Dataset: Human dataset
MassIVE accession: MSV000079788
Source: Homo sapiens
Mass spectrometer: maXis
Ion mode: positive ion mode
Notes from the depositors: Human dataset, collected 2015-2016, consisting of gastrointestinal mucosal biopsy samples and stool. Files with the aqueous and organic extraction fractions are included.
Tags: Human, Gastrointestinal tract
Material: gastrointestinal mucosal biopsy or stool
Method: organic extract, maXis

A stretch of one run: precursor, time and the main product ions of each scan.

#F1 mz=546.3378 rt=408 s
<peaks>
104.104 -> 36
121.062 -> 4
133.083 -> 5
146.977 -> 22
165.085 -> 4
177.108 -> 4
184.068 -> 4
247.198 -> 10
291.224 -> 8
341.295 -> 24
342.297 -> 4
487.265 -> 100
488.267 -> 29
489.272 -> 5
506.346 -> 3
546.337 -> 16
</peaks>

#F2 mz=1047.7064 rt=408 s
<peaks>
104.104 -> 17
184.068 -> 23
506.346 -> 6
524.356 -> 100
525.360 -> 29
526.363 -> 5
1047.704 -> 11
</peaks>

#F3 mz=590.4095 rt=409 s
<peaks>
104.105 -> 15
121.062 -> 39
133.081 -> 68
147.074 -> 27
148.081 -> 11
149.089 -> 16
165.086 -> 65
177.107 -> 49
184.066 -> 25
191.101 -> 14
209.110 -> 23
247.197 -> 99
248.200 -> 18
291.224 -> 100
292.226 -> 36
317.240 -> 12
335.248 -> 23
375.962 -> 11
447.240 -> 32
536.220 -> 12
573.382 -> 34
590.404 -> 23
</peaks>

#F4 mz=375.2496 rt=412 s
<peaks>
111.042 -> 2
121.098 -> 2
123.046 -> 2
142.889 -> 2
147.121 -> 2
163.014 -> 2
169.996 -> 2
172.086 -> 2
184.163 -> 2
189.051 -> 2
209.049 -> 2
210.058 -> 2
217.021 -> 2
245.081 -> 3
248.094 -> 2
249.111 -> 12
250.113 -> 4
270.876 -> 2
289.137 -> 5
343.923 -> 2
371.216 -> 2
375.250 -> 100
</peaks>

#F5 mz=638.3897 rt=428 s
<peaks>
124.999 -> 8
184.069 -> 100
184.101 -> 4
184.104 -> 5
185.073 -> 12
266.016 -> 3
321.200 -> 7
335.117 -> 4
337.205 -> 4
339.213 -> 14
340.215 -> 4
357.227 -> 8
358.226 -> 5
359.216 -> 5
375.238 -> 5
419.878 -> 4
437.201 -> 3
464.964 -> 3
467.234 -> 4
522.754 -> 4
560.177 -> 4
638.392 -> 5
</peaks>

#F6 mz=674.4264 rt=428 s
<peaks>
119.103 -> 5
121.103 -> 8
124.995 -> 6
164.057 -> 4
168.088 -> 4
179.134 -> 4
184.070 -> 100
185.072 -> 11
235.168 -> 4
247.231 -> 4
256.095 -> 4
287.189 -> 5
324.253 -> 4
337.227 -> 4
357.223 -> 4
373.235 -> 5
377.181 -> 9
399.251 -> 6
399.473 -> 4
473.040 -> 4
591.479 -> 5
674.428 -> 15
</peaks>

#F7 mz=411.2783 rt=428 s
<peaks>
111.111 -> 7
112.998 -> 100
114.103 -> 9
124.972 -> 9
133.063 -> 12
136.997 -> 13
137.092 -> 8
139.967 -> 13
154.979 -> 9
155.986 -> 8
169.024 -> 61
170.024 -> 11
184.071 -> 8
191.177 -> 8
197.132 -> 8
226.058 -> 8
227.034 -> 13
275.860 -> 8
301.136 -> 8
389.238 -> 7
409.170 -> 7
409.282 -> 8
</peaks>

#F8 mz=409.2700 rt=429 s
<peaks>
88.984 -> 5
95.091 -> 5
98.972 -> 5
104.109 -> 4
113.000 -> 100
125.132 -> 4
128.963 -> 5
133.065 -> 5
149.015 -> 6
157.023 -> 5
167.067 -> 4
169.025 -> 90
170.028 -> 11
171.029 -> 6
184.071 -> 5
196.884 -> 5
220.053 -> 5
235.132 -> 5
239.234 -> 5
282.136 -> 4
296.192 -> 6
407.132 -> 5
</peaks>

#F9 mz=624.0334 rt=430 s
<peaks>
455.987 -> 3
477.989 -> 5
540.004 -> 14
558.015 -> 4
622.029 -> 100
624.032 -> 3
</peaks>

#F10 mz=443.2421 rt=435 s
<peaks>
147.113 -> 3
175.010 -> 52
176.012 -> 4
193.020 -> 4
227.041 -> 4
231.072 -> 20
275.059 -> 20
276.062 -> 3
331.121 -> 100
332.125 -> 12
333.123 -> 4
387.181 -> 17
388.187 -> 6
441.230 -> 4
</peaks>

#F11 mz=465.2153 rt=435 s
<peaks>
123.074 -> 3
133.057 -> 3
249.185 -> 3
294.302 -> 12
295.303 -> 9
309.106 -> 6
312.311 -> 6
313.310 -> 3
323.165 -> 3
333.118 -> 5
343.115 -> 3
351.972 -> 3
353.103 -> 4
381.148 -> 3
409.154 -> 18
410.152 -> 6
411.151 -> 3
421.268 -> 3
439.735 -> 3
463.193 -> 3
463.284 -> 4
465.215 -> 100
</peaks>

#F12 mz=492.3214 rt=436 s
<peaks>
123.113 -> 6
124.016 -> 5
142.021 -> 12
155.003 -> 15
173.009 -> 6
175.003 -> 7
242.952 -> 5
261.138 -> 5
320.315 -> 100
321.318 -> 28
322.321 -> 7
322.374 -> 5
338.327 -> 22
339.208 -> 6
339.329 -> 6
375.218 -> 5
418.288 -> 16
419.291 -> 5
450.222 -> 5
463.186 -> 5
474.305 -> 10
492.319 -> 15
</peaks>

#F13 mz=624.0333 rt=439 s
<peaks>
393.968 -> 5
413.978 -> 3
455.986 -> 3
475.993 -> 4
477.988 -> 5
540.004 -> 14
558.015 -> 5
622.028 -> 100
</peaks>

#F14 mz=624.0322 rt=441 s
<peaks>
455.985 -> 4
475.992 -> 3
477.989 -> 5
540.005 -> 13
558.015 -> 4
622.029 -> 100
</peaks>

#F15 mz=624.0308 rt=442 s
<peaks>
184.072 -> 4
393.969 -> 3
475.992 -> 4
477.988 -> 5
540.004 -> 14
558.017 -> 5
622.029 -> 100
</peaks>

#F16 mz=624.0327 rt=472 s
<peaks>
393.970 -> 5
475.992 -> 5
477.990 -> 5
540.004 -> 14
558.014 -> 5
622.029 -> 100
624.031 -> 3
</peaks>

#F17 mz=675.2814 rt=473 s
<peaks>
101.005 -> 10
102.071 -> 9
133.111 -> 10
140.076 -> 9
166.092 -> 9
181.085 -> 9
184.072 -> 100
185.077 -> 13
205.081 -> 10
208.141 -> 11
232.109 -> 10
239.148 -> 9
240.093 -> 13
306.184 -> 9
329.127 -> 9
369.187 -> 10
380.285 -> 9
409.165 -> 10
552.558 -> 9
563.064 -> 9
581.452 -> 9
675.280 -> 80
</peaks>

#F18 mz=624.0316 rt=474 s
<peaks>
393.969 -> 4
455.985 -> 4
475.991 -> 4
477.988 -> 7
540.005 -> 15
558.015 -> 5
622.029 -> 100
624.031 -> 3
</peaks>

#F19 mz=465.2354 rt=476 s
<peaks>
121.105 -> 12
123.121 -> 13
195.945 -> 12
199.023 -> 11
204.066 -> 12
214.929 -> 13
217.035 -> 11
239.157 -> 11
247.201 -> 12
266.883 -> 11
274.905 -> 11
308.187 -> 13
309.121 -> 12
324.745 -> 13
325.168 -> 12
336.061 -> 13
397.270 -> 15
399.909 -> 12
409.172 -> 22
410.174 -> 13
463.229 -> 13
465.236 -> 100
</peaks>

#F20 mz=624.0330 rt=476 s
<peaks>
393.969 -> 3
475.990 -> 3
477.987 -> 5
540.005 -> 12
558.016 -> 5
622.028 -> 100
</peaks>

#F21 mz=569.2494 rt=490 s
<peaks>
119.081 -> 7
161.102 -> 8
222.887 -> 7
253.126 -> 11
271.157 -> 8
277.137 -> 10
309.186 -> 21
310.193 -> 8
312.937 -> 7
364.429 -> 7
365.249 -> 18
366.241 -> 8
408.310 -> 7
421.312 -> 10
422.300 -> 7
438.204 -> 13
439.204 -> 7
494.266 -> 13
495.272 -> 7
508.280 -> 7
567.225 -> 9
569.248 -> 100
</peaks>

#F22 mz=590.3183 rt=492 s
<peaks>
103.049 -> 12
104.109 -> 15
119.083 -> 15
120.081 -> 11
147.109 -> 11
159.102 -> 11
177.230 -> 14
184.069 -> 15
258.938 -> 11
273.808 -> 12
293.136 -> 11
312.189 -> 13
350.077 -> 12
363.175 -> 12
373.212 -> 14
441.145 -> 12
504.308 -> 12
518.300 -> 11
522.113 -> 11
529.364 -> 11
559.786 -> 11
590.317 -> 100
</peaks>

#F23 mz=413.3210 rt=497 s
<peaks>
109.098 -> 11
121.100 -> 10
121.850 -> 11
123.122 -> 10
124.087 -> 12
124.997 -> 16
133.061 -> 17
151.121 -> 11
154.048 -> 10
154.989 -> 12
188.993 -> 10
249.074 -> 11
270.127 -> 11
301.143 -> 11
307.803 -> 10
308.941 -> 10
321.203 -> 16
325.229 -> 10
339.221 -> 17
396.245 -> 11
411.242 -> 10
413.323 -> 100
</peaks>

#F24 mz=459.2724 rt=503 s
<peaks>
94.988 -> 12
133.963 -> 20
137.086 -> 11
137.107 -> 11
141.088 -> 15
162.970 -> 13
167.181 -> 12
191.002 -> 25
231.130 -> 11
233.153 -> 12
261.128 -> 14
263.155 -> 12
282.898 -> 11
284.267 -> 12
337.169 -> 16
339.180 -> 12
355.194 -> 18
365.290 -> 33
366.297 -> 12
367.304 -> 19
457.300 -> 12
459.272 -> 100
</peaks>

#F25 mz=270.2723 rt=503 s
<peaks>
73.027 -> 5
100.074 -> 5
101.976 -> 6
102.089 -> 11
107.083 -> 6
109.102 -> 6
127.073 -> 5
137.966 -> 5
145.099 -> 5
147.888 -> 6
160.082 -> 5
167.150 -> 5
178.070 -> 5
186.017 -> 6
199.148 -> 5
200.159 -> 5
209.196 -> 5
210.088 -> 6
234.953 -> 5
235.889 -> 5
252.269 -> 5
270.271 -> 100
</peaks>

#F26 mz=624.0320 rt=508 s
<peaks>
393.969 -> 4
455.987 -> 3
475.994 -> 3
477.987 -> 5
540.005 -> 13
558.016 -> 4
622.029 -> 100
</peaks>

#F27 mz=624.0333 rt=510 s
<peaks>
393.968 -> 4
475.993 -> 3
477.988 -> 5
540.005 -> 14
558.016 -> 5
622.029 -> 100
624.031 -> 4
</peaks>

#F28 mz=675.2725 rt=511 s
<peaks>
121.097 -> 3
128.072 -> 3
158.026 -> 3
174.137 -> 4
184.072 -> 17
185.077 -> 5
195.098 -> 3
233.924 -> 3
267.159 -> 3
271.079 -> 3
289.095 -> 4
304.877 -> 3
340.217 -> 3
361.269 -> 3
367.188 -> 4
377.923 -> 3
409.169 -> 11
409.231 -> 3
410.175 -> 3
460.852 -> 3
673.335 -> 4
675.274 -> 100
</peaks>

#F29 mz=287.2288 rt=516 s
<peaks>
105.067 -> 100
117.067 -> 18
128.058 -> 18
129.067 -> 18
131.082 -> 43
133.098 -> 25
141.064 -> 16
142.072 -> 19
143.081 -> 21
145.097 -> 36
147.114 -> 18
149.093 -> 24
157.098 -> 49
157.126 -> 14
171.110 -> 16
175.106 -> 18
185.127 -> 20
213.154 -> 15
243.204 -> 16
269.215 -> 33
285.209 -> 14
287.230 -> 29
</peaks>

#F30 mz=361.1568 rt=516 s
<peaks>
130.997 -> 72
140.984 -> 38
142.978 -> 36
142.993 -> 43
148.984 -> 43
151.000 -> 36
153.991 -> 45
154.994 -> 62
164.992 -> 82
166.996 -> 100
167.031 -> 47
170.991 -> 40
172.984 -> 54
176.989 -> 60
177.015 -> 44
178.997 -> 51
181.010 -> 46
185.003 -> 60
189.000 -> 71
191.028 -> 37
199.017 -> 42
223.019 -> 35
</peaks>

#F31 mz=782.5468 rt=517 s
<peaks>
109.098 -> 5
146.978 -> 100
147.982 -> 4
184.068 -> 81
239.233 -> 6
265.247 -> 5
441.221 -> 6
449.232 -> 3
467.245 -> 9
478.323 -> 5
481.256 -> 6
504.329 -> 4
526.315 -> 4
577.506 -> 28
578.509 -> 12
599.485 -> 46
600.490 -> 25
601.490 -> 5
723.475 -> 41
724.479 -> 19
725.480 -> 5
782.550 -> 79
</peaks>

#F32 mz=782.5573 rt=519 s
<peaks>
111.116 -> 5
124.997 -> 4
146.979 -> 40
184.071 -> 100
185.070 -> 4
198.951 -> 3
239.234 -> 5
265.252 -> 4
441.226 -> 3
467.238 -> 4
478.327 -> 3
481.269 -> 5
525.223 -> 4
577.510 -> 15
577.570 -> 5
578.515 -> 7
599.495 -> 24
600.496 -> 10
601.500 -> 5
723.482 -> 27
724.486 -> 8
782.559 -> 23
</peaks>

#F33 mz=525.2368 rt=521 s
<peaks>
120.079 -> 4
140.064 -> 4
155.130 -> 4
184.071 -> 9
219.173 -> 4
246.914 -> 5
253.112 -> 4
260.072 -> 5
306.890 -> 5
321.212 -> 4
325.100 -> 4
327.189 -> 4
331.212 -> 5
361.149 -> 4
391.166 -> 12
478.315 -> 4
479.376 -> 5
485.272 -> 6
487.312 -> 4
504.340 -> 4
523.453 -> 4
525.237 -> 100
</peaks>

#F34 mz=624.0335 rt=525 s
<peaks>
393.969 -> 3
455.987 -> 4
475.991 -> 5
477.989 -> 7
540.005 -> 13
558.016 -> 5
622.029 -> 100
</peaks>

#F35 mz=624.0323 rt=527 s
<peaks>
393.970 -> 4
475.993 -> 3
477.989 -> 5
540.005 -> 15
558.014 -> 5
622.028 -> 100
</peaks>

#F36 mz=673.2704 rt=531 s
<peaks>
109.858 -> 7
123.118 -> 7
166.160 -> 7
177.170 -> 7
199.120 -> 9
237.033 -> 7
255.049 -> 7
296.171 -> 7
298.904 -> 8
335.297 -> 7
361.210 -> 7
365.965 -> 10
375.233 -> 9
389.047 -> 8
410.406 -> 8
433.196 -> 8
449.735 -> 8
458.261 -> 7
565.551 -> 8
578.052 -> 9
637.271 -> 7
673.266 -> 100
</peaks>

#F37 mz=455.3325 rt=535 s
<peaks>
104.109 -> 13
113.022 -> 13
129.067 -> 10
169.027 -> 14
171.014 -> 11
174.993 -> 11
184.072 -> 23
184.979 -> 11
201.082 -> 10
209.063 -> 11
267.166 -> 10
296.101 -> 12
301.213 -> 10
321.200 -> 11
327.144 -> 10
341.301 -> 14
354.150 -> 11
355.236 -> 10
421.145 -> 10
429.150 -> 10
430.080 -> 12
455.335 -> 100
</peaks>

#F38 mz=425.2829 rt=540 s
<peaks>
151.076 -> 11
153.022 -> 9
163.021 -> 8
171.920 -> 8
183.065 -> 9
186.979 -> 9
200.027 -> 8
211.120 -> 11
240.769 -> 14
252.117 -> 10
255.083 -> 8
257.247 -> 9
259.112 -> 9
287.788 -> 9
295.187 -> 10
297.116 -> 11
331.208 -> 19
339.170 -> 8
355.225 -> 10
381.301 -> 9
383.198 -> 9
425.280 -> 100
</peaks>

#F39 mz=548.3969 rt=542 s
<peaks>
98.984 -> 5
155.006 -> 17
164.921 -> 4
184.073 -> 4
313.198 -> 5
331.208 -> 5
354.189 -> 5
369.201 -> 4
376.281 -> 5
376.386 -> 100
377.389 -> 28
378.394 -> 4
378.652 -> 5
394.398 -> 36
395.399 -> 15
474.360 -> 8
494.000 -> 4
505.332 -> 8
507.286 -> 5
530.387 -> 13
546.371 -> 5
548.396 -> 27
</peaks>

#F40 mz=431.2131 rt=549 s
<peaks>
105.074 -> 10
136.919 -> 10
140.983 -> 10
142.907 -> 10
151.939 -> 11
163.999 -> 10
177.003 -> 11
187.005 -> 10
191.028 -> 11
199.025 -> 15
218.932 -> 11
240.060 -> 10
242.084 -> 10
256.024 -> 10
260.002 -> 11
321.230 -> 10
337.178 -> 10
373.303 -> 11
393.198 -> 14
393.842 -> 10
429.285 -> 10
431.215 -> 100
</peaks>

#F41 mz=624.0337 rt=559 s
<peaks>
393.968 -> 4
455.986 -> 4
475.993 -> 4
477.988 -> 8
540.005 -> 13
558.015 -> 5
622.029 -> 100
624.034 -> 3
</peaks>

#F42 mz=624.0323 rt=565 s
<peaks>
393.969 -> 4
413.976 -> 3
455.985 -> 3
475.992 -> 5
477.987 -> 7
540.005 -> 15
558.014 -> 5
622.028 -> 100
</peaks>

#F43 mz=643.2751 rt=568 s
<peaks>
66.996 -> 9
105.062 -> 7
130.078 -> 6
144.057 -> 7
165.963 -> 6
169.042 -> 6
174.096 -> 7
176.023 -> 6
184.069 -> 10
267.098 -> 7
287.841 -> 9
291.156 -> 8
293.078 -> 7
371.219 -> 8
375.192 -> 6
448.138 -> 6
477.161 -> 6
482.971 -> 7
488.056 -> 6
585.245 -> 7
604.536 -> 7
643.275 -> 100
</peaks>

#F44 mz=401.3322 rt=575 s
<peaks>
95.084 -> 17
107.084 -> 12
115.960 -> 18
123.113 -> 12
133.099 -> 11
144.096 -> 12
145.100 -> 21
147.115 -> 12
159.114 -> 16
161.092 -> 22
165.160 -> 14
175.108 -> 20
185.129 -> 12
189.122 -> 19
203.177 -> 11
211.142 -> 15
271.201 -> 11
365.308 -> 13
366.315 -> 21
383.325 -> 24
384.326 -> 13
401.332 -> 100
</peaks>

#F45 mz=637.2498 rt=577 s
<peaks>
147.105 -> 13
239.026 -> 8
295.081 -> 5
336.994 -> 33
337.997 -> 6
393.053 -> 47
394.057 -> 5
469.076 -> 10
525.134 -> 37
526.139 -> 15
527.142 -> 3
581.192 -> 100
582.196 -> 30
583.198 -> 8
637.250 -> 39
</peaks>

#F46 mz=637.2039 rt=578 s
<peaks>
147.093 -> 11
239.008 -> 7
295.061 -> 4
336.970 -> 38
337.974 -> 4
393.023 -> 45
394.026 -> 8
469.043 -> 7
525.095 -> 38
526.098 -> 11
581.150 -> 100
582.153 -> 32
583.154 -> 6
637.203 -> 27
</peaks>

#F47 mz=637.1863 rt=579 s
<peaks>
147.088 -> 9
239.001 -> 5
336.959 -> 41
337.962 -> 4
393.011 -> 44
394.013 -> 6
469.027 -> 8
525.079 -> 42
526.082 -> 12
581.132 -> 100
582.134 -> 31
583.136 -> 6
637.184 -> 33
</peaks>

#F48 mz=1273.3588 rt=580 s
<peaks>
525.077 -> 3
581.130 -> 31
582.134 -> 10
637.184 -> 100
638.186 -> 31
639.188 -> 6
</peaks>

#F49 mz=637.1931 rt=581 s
<peaks>
147.090 -> 9
239.003 -> 6
295.055 -> 3
336.963 -> 43
337.966 -> 5
393.015 -> 46
394.017 -> 7
469.032 -> 9
525.085 -> 47
526.087 -> 11
581.138 -> 100
582.140 -> 32
583.141 -> 5
637.189 -> 31
</peaks>

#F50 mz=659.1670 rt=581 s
<peaks>
336.963 -> 2
391.088 -> 2
393.013 -> 2
526.090 -> 1
527.084 -> 1
581.135 -> 2
582.138 -> 2
583.139 -> 4
584.140 -> 1
637.189 -> 2
638.187 -> 1
639.191 -> 2
640.200 -> 1
659.167 -> 100
</peaks>

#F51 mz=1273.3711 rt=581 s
<peaks>
525.084 -> 4
581.136 -> 38
582.139 -> 9
637.189 -> 100
638.192 -> 33
639.194 -> 7
</peaks>

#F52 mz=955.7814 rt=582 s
<peaks>
336.963 -> 4
393.014 -> 8
525.083 -> 12
526.084 -> 3
581.137 -> 70
582.140 -> 23
583.140 -> 4
637.188 -> 100
638.191 -> 39
639.195 -> 7
</peaks>

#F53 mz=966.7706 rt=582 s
<peaks>
336.958 -> 4
393.014 -> 9
525.083 -> 11
581.133 -> 73
582.140 -> 23
583.141 -> 5
637.188 -> 100
638.189 -> 30
639.192 -> 8
659.164 -> 98
660.169 -> 31
661.175 -> 8
662.174 -> 3
</peaks>

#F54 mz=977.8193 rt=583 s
<peaks>
337.237 -> 4
488.107 -> 4
525.117 -> 3
581.169 -> 5
637.227 -> 20
638.231 -> 6
639.235 -> 3
659.207 -> 100
659.299 -> 4
660.209 -> 51
661.214 -> 11
677.196 -> 3
</peaks>

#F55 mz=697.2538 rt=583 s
<peaks>
147.098 -> 4
581.172 -> 19
582.167 -> 5
637.226 -> 9
638.232 -> 4
659.207 -> 100
660.210 -> 19
</peaks>

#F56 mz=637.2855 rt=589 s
<peaks>
112.047 -> 12
225.025 -> 16
227.035 -> 13
239.041 -> 14
281.082 -> 24
297.120 -> 14
337.012 -> 63
337.149 -> 19
351.233 -> 15
393.073 -> 46
394.081 -> 13
421.220 -> 16
449.745 -> 15
469.104 -> 13
523.151 -> 16
525.163 -> 36
526.167 -> 31
579.207 -> 17
581.225 -> 100
582.230 -> 57
583.233 -> 21
637.289 -> 28
</peaks>

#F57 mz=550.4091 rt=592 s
<peaks>
109.100 -> 7
133.060 -> 5
155.007 -> 17
167.099 -> 10
181.015 -> 8
221.090 -> 5
264.266 -> 9
306.246 -> 5
327.333 -> 5
334.161 -> 7
336.359 -> 5
378.397 -> 100
379.400 -> 19
396.408 -> 26
397.410 -> 11
465.424 -> 5
476.368 -> 14
504.278 -> 6
506.334 -> 7
532.397 -> 13
548.392 -> 5
550.411 -> 19
</peaks>

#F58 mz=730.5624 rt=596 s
<peaks>
109.098 -> 15
125.026 -> 13
125.131 -> 10
151.110 -> 12
179.141 -> 10
184.069 -> 100
185.082 -> 14
195.110 -> 12
233.955 -> 13
265.023 -> 12
301.144 -> 11
337.273 -> 52
339.285 -> 30
342.308 -> 13
391.271 -> 12
392.282 -> 15
397.255 -> 11
427.247 -> 11
584.129 -> 13
587.535 -> 21
589.552 -> 15
592.596 -> 11
</peaks>

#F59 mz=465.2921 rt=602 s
<peaks>
111.118 -> 14
112.999 -> 40
127.953 -> 15
136.884 -> 15
163.010 -> 14
169.020 -> 22
184.068 -> 22
196.139 -> 14
214.252 -> 16
215.887 -> 15
217.159 -> 14
224.044 -> 16
268.116 -> 13
294.318 -> 25
298.144 -> 13
339.185 -> 18
354.184 -> 16
395.231 -> 13
404.378 -> 13
462.399 -> 14
463.275 -> 26
465.293 -> 100
</peaks>

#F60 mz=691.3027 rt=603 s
<peaks>
166.091 -> 15
179.104 -> 16
184.073 -> 15
261.055 -> 13
349.197 -> 12
351.179 -> 12
370.442 -> 15
375.243 -> 17
417.303 -> 12
424.799 -> 13
439.129 -> 24
449.364 -> 12
490.939 -> 12
530.004 -> 12
595.076 -> 12
598.747 -> 13
610.335 -> 12
634.785 -> 12
646.225 -> 12
671.325 -> 14
689.321 -> 19
691.303 -> 100
</peaks>

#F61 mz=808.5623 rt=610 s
<peaks>
109.099 -> 4
146.978 -> 100
184.068 -> 73
467.240 -> 3
603.518 -> 28
604.522 -> 10
605.522 -> 5
623.488 -> 4
625.499 -> 59
626.504 -> 19
627.507 -> 4
749.489 -> 41
750.488 -> 18
751.498 -> 5
808.561 -> 73
</peaks>

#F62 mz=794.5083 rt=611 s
<peaks>
124.997 -> 7
146.979 -> 25
184.068 -> 97
185.070 -> 18
277.209 -> 6
479.400 -> 6
588.525 -> 5
606.539 -> 12
611.447 -> 100
612.451 -> 45
613.459 -> 23
614.462 -> 5
713.182 -> 6
734.500 -> 6
735.438 -> 58
735.509 -> 11
736.438 -> 27
737.448 -> 14
780.539 -> 5
792.394 -> 6
792.563 -> 9
794.506 -> 26
</peaks>

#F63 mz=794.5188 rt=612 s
<peaks>
146.981 -> 11
184.070 -> 100
185.074 -> 7
185.103 -> 6
247.214 -> 7
298.219 -> 6
354.367 -> 6
587.539 -> 6
589.547 -> 7
605.542 -> 23
606.539 -> 16
607.550 -> 13
611.454 -> 87
612.460 -> 41
613.468 -> 12
733.508 -> 11
735.442 -> 50
736.448 -> 22
736.529 -> 7
736.586 -> 7
737.451 -> 14
794.517 -> 31
</peaks>
